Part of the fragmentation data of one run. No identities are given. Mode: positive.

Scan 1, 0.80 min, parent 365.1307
{"mass": [188.0646, 203.0046, 229.0638, 230.0892, 238.9708, 287.8232, 289.9680, 305.1313, 349.3111, 350.1784, 365.1352],
 "relInt": [7, 7, 12, 9, 11, 13, 13, 9, 9, 8, 100]}

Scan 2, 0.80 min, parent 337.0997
{"mass": [106.9088, 137.0218, 195.9770, 243.9812, 248.0958, 267.8188, 276.7782, 307.1756, 320.2037, 321.0412],
 "relInt": [94, 98, 100, 19, 79, 62, 91, 66, 60, 72]}

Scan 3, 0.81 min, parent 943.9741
{"mass": [75.9334, 297.1324, 499.9837, 529.7649, 588.8265, 637.0530, 640.8212, 681.7153, 750.3947, 750.7709, 755.2768, 834.8134, 896.7877, 941.4788, 943.9800],
 "relInt": [33, 22, 18, 30, 18, 11, 14, 19, 21, 15, 15, 12, 25, 4, 100]}

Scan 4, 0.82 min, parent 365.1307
{"mass": [139.0467, 144.0548, 159.0329, 169.0190, 183.8199, 199.2420, 202.2367, 226.8610, 229.0035, 233.0724, 234.0549, 235.1005, 240.0179, 243.1025, 252.1310, 264.1508, 287.1583, 304.8531, 317.6834, 328.8588, 339.8713, 341.1421, 345.8563, 346.3192, 347.1234, 358.1375, 363.2518, 365.1329],
 "relInt": [11, 7, 9, 11, 7, 8, 11, 8, 7, 4, 8, 8, 7, 12, 11, 15, 7, 9, 7, 9, 10, 8, 6, 9, 7, 4, 10, 100]}

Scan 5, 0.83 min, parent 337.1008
{"mass": [88.9341, 114.1286, 138.1563, 142.8462, 203.0754, 223.0936, 225.1091, 255.1105, 279.1540, 288.9283, 310.8491, 319.1680, 335.2237, 337.1034],
 "relInt": [9, 7, 10, 4, 13, 14, 14, 7, 10, 10, 14, 18, 8, 100]}

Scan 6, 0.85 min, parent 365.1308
{"mass": [135.0532, 163.0742, 182.0755, 235.1647, 251.1239, 265.9622, 266.9433, 266.9889, 273.0656, 281.8909, 302.1521, 305.2808, 306.0463, 307.2557, 318.9690, 341.0870, 346.1082, 363.2785, 365.1344],
 "relInt": [8, 13, 12, 10, 9, 10, 7, 10, 10, 5, 10, 7, 7, 7, 8, 7, 8, 5, 100]}

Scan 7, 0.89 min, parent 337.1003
{"mass": [78.0535, 112.9813, 120.0857, 170.8586, 179.0454, 179.0721, 180.1417, 188.0292, 195.1198, 203.0556, 270.0318, 303.2984, 303.9990, 304.2385, 323.2238, 330.2609, 331.2092, 335.1874],
 "relInt": [27, 77, 82, 75, 55, 82, 61, 68, 64, 68, 18, 80, 38, 100, 39, 77, 43, 55]}

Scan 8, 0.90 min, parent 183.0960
{"mass": [139.9519, 141.9588, 143.9331, 155.1143, 159.9737, 181.0752],
 "relInt": [89, 87, 66, 74, 81, 100]}

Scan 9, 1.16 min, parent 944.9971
{"mass": [252.0901, 252.2007, 253.1024, 344.9023, 394.1974, 428.8358, 450.9121, 606.1800, 623.8500, 645.7229, 807.9081, 809.8837, 827.0911, 827.4689, 875.3531, 944.9891],
 "relInt": [43, 9, 46, 27, 30, 41, 38, 43, 56, 45, 41, 37, 21, 44, 30, 100]}

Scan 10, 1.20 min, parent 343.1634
{"mass": [78.0746, 105.0313, 111.1168, 154.9261, 163.0758, 164.0697, 181.0485, 181.1610, 182.7988, 184.0927, 216.9767, 225.1199, 228.0019, 235.8796, 244.0684, 285.2729, 309.9587, 341.2417, 341.2737],
 "relInt": [18, 49, 31, 19, 100, 25, 22, 25, 23, 20, 15, 7, 18, 21, 34, 9, 19, 8, 42]}

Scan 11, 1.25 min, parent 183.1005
{"mass": [75.0704, 97.9629, 113.9629, 119.0607, 121.0693, 125.0500, 125.9888, 136.9566, 141.9545, 143.9690, 143.9952, 152.9579, 159.9738, 167.1072, 170.0609, 181.0749, 183.1033],
 "relInt": [21, 27, 25, 27, 27, 34, 17, 27, 100, 17, 34, 25, 26, 42, 25, 24, 51]}

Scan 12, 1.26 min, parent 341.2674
{"mass": [105.0321, 163.0739, 164.0773, 181.0779, 301.1602, 307.0920, 323.6642, 337.2824, 339.1088],
 "relInt": [20, 100, 50, 26, 30, 26, 36, 5, 40]}

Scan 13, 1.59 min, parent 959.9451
{"mass": [197.8315, 303.1841, 434.9825, 712.0087, 722.9268, 957.0302, 959.9348],
 "relInt": [5, 39, 22, 23, 27, 12, 100]}

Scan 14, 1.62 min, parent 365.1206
{"mass": [107.0879, 110.0952, 124.9965, 178.7898, 200.0013, 215.0429, 243.0990, 261.0352, 283.1354, 295.8404, 326.1682, 344.0673, 344.1079, 345.2423, 347.7505, 360.0536, 361.2026, 363.1750, 363.2368],
 "relInt": [100, 55, 61, 73, 65, 32, 58, 82, 60, 65, 58, 19, 58, 53, 44, 29, 58, 65, 15]}

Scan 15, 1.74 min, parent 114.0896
{"mass": [98.0535, 114.0915],
 "relInt": [27, 100]}

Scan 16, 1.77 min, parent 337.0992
{"mass": [126.9847, 130.9970, 177.1594, 206.0730, 216.0568, 225.0629, 225.1061, 226.0104, 240.0672, 244.9924, 247.9139, 253.8817, 263.0100, 273.0555, 273.9014, 285.1684, 285.2255, 297.1734, 300.1418, 305.9069, 314.1281, 315.0778, 316.3332, 320.2391, 330.0364, 333.3677, 334.9868, 335.0560, 335.1799, 335.2564],
 "relInt": [55, 52, 25, 69, 55, 78, 83, 34, 53, 89, 45, 69, 70, 80, 78, 55, 88, 81, 45, 100, 63, 38, 41, 56, 52, 66, 42, 53, 59, 56]}

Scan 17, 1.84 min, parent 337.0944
{"mass": [99.0435, 105.0280, 113.9650, 120.0771, 197.0205, 210.9359, 221.1094, 235.7665, 240.7958, 244.9989, 257.9799, 262.9974, 265.0154, 268.1904, 270.8568, 288.9319, 289.0910, 297.1875, 311.1898, 313.2014, 313.2340, 314.2061, 321.0342, 323.1989, 329.7367, 334.9289, 335.1729, 335.2176],
 "relInt": [55, 54, 46, 58, 61, 25, 55, 46, 45, 66, 54, 63, 65, 72, 54, 51, 72, 52, 49, 52, 38, 35, 46, 30, 85, 27, 10, 100]}

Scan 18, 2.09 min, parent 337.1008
{"mass": [127.8272, 186.9362, 199.2138, 244.9861, 257.2504, 278.0675, 301.1667, 314.1386, 317.2223, 319.0470, 322.1617, 335.2232, 335.2964, 337.1049],
 "relInt": [11, 8, 12, 11, 5, 6, 13, 7, 5, 7, 10, 11, 10, 100]}

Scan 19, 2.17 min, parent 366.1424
{"mass": [145.1270, 153.0045, 170.9261, 192.0375, 233.1088, 270.2017, 305.2424, 317.2010, 327.9137, 336.9019, 341.2669, 349.8355, 350.2787, 352.9322, 363.7640, 363.9956, 364.2500, 366.1426],
 "relInt": [35, 35, 15, 44, 33, 17, 37, 13, 18, 45, 39, 30, 29, 6, 7, 14, 30, 100]}

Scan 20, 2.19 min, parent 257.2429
{"mass": [121.1020, 139.1030, 233.7901, 236.9443, 237.2232, 241.0180, 255.2218, 257.2446],
 "relInt": [31, 27, 12, 36, 25, 25, 28, 100]}

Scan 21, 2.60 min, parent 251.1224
{"mass": [181.0403, 204.0865, 209.1214, 211.9864, 215.0838, 231.9709, 234.9557, 236.0079, 249.1221, 249.2572, 251.1262],
 "relInt": [15, 8, 13, 4, 18, 20, 16, 10, 23, 12, 100]}

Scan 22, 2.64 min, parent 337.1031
{"mass": [109.1283, 143.1128, 160.9664, 178.8563, 205.0457, 225.1093, 295.1937, 317.0700, 327.0890, 335.1873, 337.0998],
 "relInt": [16, 14, 6, 19, 18, 15, 6, 17, 17, 14, 100]}

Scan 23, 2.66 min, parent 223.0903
{"mass": [119.8939, 141.9580, 143.1081, 149.0860, 165.0909, 182.9925, 187.0670, 192.1370, 192.9794, 195.0391, 203.0698, 221.0768, 223.0936],
 "relInt": [24, 21, 5, 25, 36, 28, 23, 20, 34, 18, 26, 25, 100]}

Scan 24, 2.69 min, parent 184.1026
{"mass": [85.9085, 95.9191, 97.9705, 97.9847, 98.9544, 109.1035, 119.0868, 123.0849, 126.9670, 139.0376, 141.9601, 142.9606, 145.0889, 147.0904, 153.0540, 155.0373, 155.0822, 159.9632, 161.9884, 165.0894],
 "relInt": [10, 40, 47, 53, 46, 47, 30, 43, 45, 36, 83, 41, 55, 39, 38, 54, 45, 16, 53, 100]}

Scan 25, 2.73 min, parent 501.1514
{"mass": [98.9721, 111.0391, 145.0455, 165.0090, 189.0895, 269.0416, 281.1328, 291.0976, 299.0085, 299.1424, 301.0736, 319.2249, 337.1067, 341.6827, 379.0836, 418.4672, 429.0335, 467.7563, 485.1726, 487.0859, 499.1161, 499.1961, 499.2451],
 "relInt": [69, 65, 78, 39, 63, 63, 88, 55, 57, 63, 55, 63, 47, 82, 73, 71, 69, 51, 80, 61, 100, 59, 73]}

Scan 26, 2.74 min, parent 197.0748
{"mass": [109.1055, 110.0681, 125.0210, 136.0496, 138.0698, 139.0702, 140.0413, 150.0572, 151.0169, 151.0400, 155.0696, 158.9627, 164.1613, 165.0934, 195.0585, 195.0905, 197.0735],
 "relInt": [18, 10, 30, 27, 24, 31, 20, 4, 29, 29, 27, 8, 30, 20, 23, 100, 29]}

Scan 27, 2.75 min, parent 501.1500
{"mass": [113.0594, 132.0721, 138.9482, 181.0777, 222.0809, 225.0658, 225.1136, 231.0954, 233.7535, 237.0852, 238.9737, 259.1541, 261.1026, 265.1026, 267.1188, 283.1602, 297.1700, 303.1318, 314.7987, 316.9848, 320.0147, 333.1606, 343.1078, 353.1117, 363.1000, 384.9185, 403.6541, 427.1061, 428.1721, 441.1807, 461.3557, 466.7322, 468.2039, 483.1317, 499.4539, 501.1555],
 "relInt": [13, 10, 13, 13, 10, 11, 10, 9, 11, 12, 9, 10, 11, 11, 10, 12, 9, 16, 9, 10, 12, 11, 12, 12, 14, 14, 11, 11, 12, 11, 11, 10, 12, 12, 10, 100]}

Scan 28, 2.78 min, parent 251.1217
{"mass": [95.9853, 115.0790, 116.9591, 116.9742, 139.0679, 142.9677, 163.0794, 164.9887, 170.9575, 193.9677, 197.1155, 204.0495, 210.0522, 211.9951, 219.1427, 226.0166, 228.1250, 231.0170, 232.0791, 232.1710, 233.0665, 235.0946, 249.0404, 249.0617, 249.1189],
 "relInt": [80, 80, 78, 72, 58, 55, 62, 100, 52, 57, 53, 78, 95, 52, 73, 52, 87, 63, 92, 60, 62, 67, 83, 78, 60]}

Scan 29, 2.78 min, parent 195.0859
{"mass": [88.8723, 99.0434, 112.9961, 115.8939, 120.9226, 135.0509, 138.0605, 156.9641, 167.8593, 168.8716, 182.0406, 195.0887],
 "relInt": [36, 21, 32, 16, 40, 25, 28, 27, 4, 33, 29, 100]}

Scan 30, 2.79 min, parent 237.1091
{"mass": [135.0648, 138.9999, 149.1322, 154.0527, 157.0613, 158.0807, 201.0103, 235.0030, 235.0427, 235.0960],
 "relInt": [63, 67, 75, 100, 88, 63, 48, 52, 79, 77]}

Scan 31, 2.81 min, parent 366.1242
{"mass": [101.8721, 120.0793, 136.0706, 157.1337, 167.0712, 183.0222, 194.8586, 199.0989, 205.0801, 207.1260, 234.9909, 240.0984, 251.1273, 255.3175, 255.8234, 258.1494, 265.9851, 271.2566, 275.7561, 283.1456, 286.0164, 297.1429, 312.1069, 316.1283, 317.2014, 322.2014, 351.1290],
 "relInt": [63, 93, 80, 85, 80, 69, 87, 72, 72, 76, 37, 100, 50, 30, 35, 20, 56, 87, 82, 50, 20, 76, 24, 69, 44, 50, 50]}

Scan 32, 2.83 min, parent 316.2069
{"mass": [75.0635, 101.0221, 102.0909, 115.0363, 123.1164, 141.0654, 143.1129, 146.9310, 149.0624, 150.0792, 159.1284, 163.0413, 180.0028, 191.0295, 192.0349, 197.0791, 209.0813, 215.1393, 218.1215, 227.0981, 243.2108, 251.0955, 255.1393, 259.0742, 259.1928, 263.0989, 274.0779, 281.1045, 296.2823, 299.1154, 311.8537, 314.1248],
 "relInt": [9, 53, 49, 56, 44, 44, 51, 44, 60, 79, 60, 46, 68, 31, 27, 94, 81, 49, 80, 46, 39, 51, 35, 53, 8, 60, 66, 100, 24, 28, 42, 27]}

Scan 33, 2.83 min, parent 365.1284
{"mass": [133.9015, 163.0286, 165.7950, 180.7834, 194.0869, 208.0522, 210.1387, 213.0716, 213.1094, 226.9061, 229.0639, 232.1013, 233.1030, 252.9061, 257.1525, 262.1105, 273.1183, 280.1127, 283.0752, 287.0775, 292.0289, 305.8271, 314.1143, 315.0533, 319.0082, 319.1540, 329.1117, 333.1136, 336.1684, 347.1533, 363.2824, 363.3393],
 "relInt": [57, 76, 67, 40, 49, 70, 57, 30, 90, 46, 70, 40, 54, 75, 63, 87, 49, 100, 13, 33, 62, 54, 35, 68, 79, 25, 70, 63, 83, 65, 57, 27]}

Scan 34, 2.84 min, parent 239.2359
{"mass": [89.9167, 113.1188, 125.0277, 125.1346, 131.0905, 133.0989, 145.0384, 164.0849, 191.0295, 193.0900, 196.9869, 197.0316, 200.0323, 201.0216, 203.0670, 203.1493, 213.7636, 215.0693, 216.0102, 220.1101, 220.9436, 221.1123, 237.1161],
 "relInt": [56, 39, 54, 76, 49, 18, 82, 65, 54, 42, 61, 67, 21, 42, 72, 60, 67, 64, 51, 58, 58, 64, 100]}

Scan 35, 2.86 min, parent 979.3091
{"mass": [219.0955, 263.2007, 291.7705, 295.1151, 300.1627, 317.0843, 337.0520, 345.9972, 353.0222, 404.0584, 407.0726, 408.9742, 423.1177, 437.9846, 471.0812, 483.2151, 484.1694, 497.1528, 501.1607, 502.1509, 534.8345, 535.1798, 573.2395, 590.1361, 609.2416, 631.1290, 635.2108, 749.2121, 779.5804, 793.1316, 852.1197, 861.1489, 890.0712, 948.2944, 966.9193, 977.2202],
 "relInt": [17, 10, 32, 31, 24, 27, 24, 28, 33, 22, 22, 21, 24, 26, 22, 8, 12, 17, 100, 51, 20, 31, 20, 19, 28, 21, 19, 24, 19, 14, 23, 19, 8, 40, 14, 20]}

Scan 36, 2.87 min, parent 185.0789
{"mass": [78.9069, 107.0447, 114.9829, 121.1064, 123.0460, 125.9861, 139.0397, 141.0867, 141.9580, 150.9533, 153.0585, 154.0008, 154.0652, 155.0350, 160.9690, 161.0119, 165.0909, 167.0736, 169.0889, 169.1200, 183.1029, 185.0806],
 "relInt": [47, 60, 30, 51, 47, 44, 49, 31, 29, 44, 100, 48, 100, 19, 43, 41, 61, 41, 37, 40, 57, 93]}

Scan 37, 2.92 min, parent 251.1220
{"mass": [77.9357, 117.8563, 121.0999, 124.0061, 127.0544, 134.1043, 143.0748, 145.1032, 147.0830, 157.0614, 159.0155, 160.9918, 162.1708, 163.0362, 178.0588, 187.0670, 193.1149, 200.0887, 202.0360, 203.0642, 208.9431, 209.0812, 211.1093, 215.1297, 217.1174, 219.1003, 220.1486, 227.9537, 232.0801, 233.1152, 248.1241, 249.1013, 249.1473, 251.1249],
 "relInt": [7, 7, 9, 7, 7, 7, 9, 9, 9, 8, 9, 8, 9, 9, 6, 7, 7, 10, 8, 6, 8, 12, 9, 10, 7, 12, 8, 6, 8, 6, 8, 9, 9, 100]}

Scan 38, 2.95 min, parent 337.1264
{"mass": [93.0827, 131.0746, 163.0465, 171.1086, 183.0330, 189.0569, 208.9691, 227.0592, 228.2394, 240.8114, 245.0707, 250.0813, 251.0769, 254.2374, 257.2516, 286.8687, 288.0835, 335.1923, 335.2234],
 "relInt": [77, 100, 42, 83, 33, 21, 52, 71, 42, 33, 81, 92, 60, 85, 90, 98, 92, 81, 96]}

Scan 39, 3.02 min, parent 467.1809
{"mass": [106.0421, 135.0741, 180.0348, 181.0564, 205.1028, 206.2389, 236.9843, 265.1352, 266.1538, 281.1382, 283.1522, 287.1483, 299.0947, 305.1070, 307.1268, 307.1547, 330.8833, 332.0284, 398.7072, 400.7007, 401.7493, 443.2026, 461.2321, 465.1775],
 "relInt": [75, 75, 76, 82, 93, 87, 65, 65, 73, 64, 60, 73, 53, 55, 64, 67, 35, 11, 91, 100, 38, 42, 22, 62]}

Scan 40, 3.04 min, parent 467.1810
{"mass": [123.0438, 124.0393, 131.8687, 137.0567, 153.1252, 181.0779, 199.0286, 205.0430, 211.0641, 232.9510, 247.1250, 249.0718, 268.1023, 281.1416, 283.1388, 283.1622, 292.9139, 325.1267, 392.1255, 401.1670, 405.0472, 407.1689, 414.1465, 415.1517, 418.0604, 429.1120, 445.5269, 447.2637, 447.7900],
 "relInt": [55, 52, 56, 64, 62, 38, 64, 47, 45, 48, 55, 38, 74, 83, 68, 53, 83, 32, 65, 58, 100, 74, 52, 55, 27, 32, 71, 52, 67]}

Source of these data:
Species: Homo sapiens
Mass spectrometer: maXis
Study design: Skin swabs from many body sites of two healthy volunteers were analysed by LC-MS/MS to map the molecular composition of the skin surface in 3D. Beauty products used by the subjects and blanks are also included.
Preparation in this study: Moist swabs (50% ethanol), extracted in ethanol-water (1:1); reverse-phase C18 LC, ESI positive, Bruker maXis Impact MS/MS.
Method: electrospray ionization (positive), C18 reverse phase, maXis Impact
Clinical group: healthy
Material: skin swab
Extract: ethanol-water (1:1)
Project: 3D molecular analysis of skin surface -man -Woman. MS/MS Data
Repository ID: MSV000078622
